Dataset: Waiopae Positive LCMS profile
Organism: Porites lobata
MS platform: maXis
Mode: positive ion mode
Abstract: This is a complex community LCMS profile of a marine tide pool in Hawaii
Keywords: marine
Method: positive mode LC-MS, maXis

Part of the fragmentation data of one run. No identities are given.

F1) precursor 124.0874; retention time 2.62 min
|m/z (Th)|int|
|---|---|
|100.0311|100|
|124.0853|67|
|79.0183|65|
|84.9534|37|
|102.0266|35|
|91.0256|32|
|106.0635|29|
|97.9911|27|
|97.0682|26|
|97.0270|16|
|79.0537|7|
|87.0667|5|

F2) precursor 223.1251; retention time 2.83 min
|m/z (Th)|int|
|---|---|
|144.0822|100|
|223.1259|59|
|140.9993|47|
|98.0068|45|
|101.9541|41|
|163.9827|40|
|216.9705|37|
|180.9561|36|
|99.9514|34|
|160.9810|34|
|202.0134|34|
|184.0155|33|
|201.0339|33|
|202.0728|33|
|121.1076|33|
|184.0775|33|
|188.9955|32|
|97.9910|30|
|205.1198|30|
|158.9673|29|
|211.1177|29|
|182.9866|28|

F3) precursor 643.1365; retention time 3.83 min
|m/z (Th)|int|
|---|---|
|333.0644|100|
|386.0536|22|
|205.1259|22|
|334.0673|20|
|324.0858|19|
|147.0749|16|
|573.6152|15|
|584.4859|14|
|480.2489|14|
|380.0684|12|
|322.0558|12|
|640.2744|12|
|285.0469|11|
|342.1091|11|
|361.0961|11|
|610.9290|11|
|636.9280|11|
|480.7196|10|
|522.2773|10|
|585.5247|10|
|246.1048|10|
|254.0884|10|

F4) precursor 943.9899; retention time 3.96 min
|m/z (Th)|int|
|---|---|
|943.9984|100|
|722.8550|35|
|404.4853|30|
|889.3803|30|
|738.6088|28|
|757.9280|28|
|490.2520|28|
|368.1919|27|
|386.0531|27|
|887.0336|27|
|401.2106|26|
|442.1415|25|
|715.9859|25|
|729.4562|25|
|616.7806|24|
|783.9245|24|
|476.9075|22|
|504.3030|22|
|609.0767|22|
|640.1326|22|
|925.1033|22|
|245.1228|21|

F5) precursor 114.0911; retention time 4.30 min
|m/z (Th)|int|
|---|---|
|114.0911|100|
|111.0142|25|
|112.0558|6|

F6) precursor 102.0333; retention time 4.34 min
|m/z (Th)|int|
|---|---|
|88.0222|100|
|79.0172|84|
|97.0263|24|
|99.0054|18|
|84.0122|12|
|79.0396|11|
|79.0731|4|
|100.0309|4|
|78.9141|4|
|91.0237|2|

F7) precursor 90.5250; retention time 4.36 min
|m/z (Th)|int|
|---|---|
|88.0212|100|
|79.0170|41|
|81.5242|32|
|90.5258|14|
|81.1214|5|

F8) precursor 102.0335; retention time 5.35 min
|m/z (Th)|int|
|---|---|
|88.0220|100|
|79.0165|73|
|100.0336|34|
|97.0271|23|
|84.9551|21|
|91.0274|16|

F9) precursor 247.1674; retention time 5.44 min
|m/z (Th)|int|
|---|---|
|124.0864|100|
|169.0890|28|
|137.1306|27|
|154.9742|24|
|211.0601|22|
|247.1709|20|
|175.0197|19|
|119.0834|18|
|125.0894|18|
|222.1413|18|
|200.1526|17|
|189.0558|16|
|203.9683|16|
|205.1285|14|
|206.1379|14|
|208.1296|14|
|236.0957|14|
|229.2113|13|
|209.0486|12|
|238.0704|12|
|197.0647|11|
|207.1297|9|

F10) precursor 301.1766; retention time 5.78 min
|m/z (Th)|int|
|---|---|
|301.1786|100|
|93.0744|43|
|215.0679|36|
|81.0694|33|
|192.9053|33|
|265.1823|33|
|268.9549|32|
|117.0846|30|
|101.0737|28|
|233.0835|28|
|173.1317|26|
|98.0638|26|
|117.0653|26|
|131.0841|25|
|299.2548|25|
|181.1085|23|
|100.0408|23|
|189.1677|23|
|201.0479|23|
|121.0966|22|
|274.9356|21|
|174.1341|20|

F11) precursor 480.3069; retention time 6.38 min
|m/z (Th)|int|
|---|---|
|104.1058|100|
|184.0724|100|
|462.2909|67|
|480.3136|67|
|125.0064|65|
|308.3211|52|
|123.1271|47|
|367.1476|47|
|387.0739|43|
|234.0594|42|
|284.2685|42|
|308.2958|42|
|347.1549|41|
|213.0784|40|
|309.3029|39|
|379.1153|39|
|322.1877|37|
|341.3027|36|
|387.1717|35|
|321.2319|34|
|455.9364|34|
|339.7410|33|

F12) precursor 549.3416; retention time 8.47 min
|m/z (Th)|int|
|---|---|
|549.3375|100|
|547.3843|59|
|298.3410|47|
|248.1240|46|
|547.4943|44|
|295.2103|40|
|108.0469|38|
|437.1974|37|
|213.0581|35|
|317.1610|35|
|183.0676|34|
|151.1466|32|
|222.1266|32|
|338.2950|31|
|491.3276|31|
|416.2552|31|
|377.1934|30|
|392.2707|29|
|293.1672|28|
|417.2538|28|
|411.9339|27|
|530.4841|27|
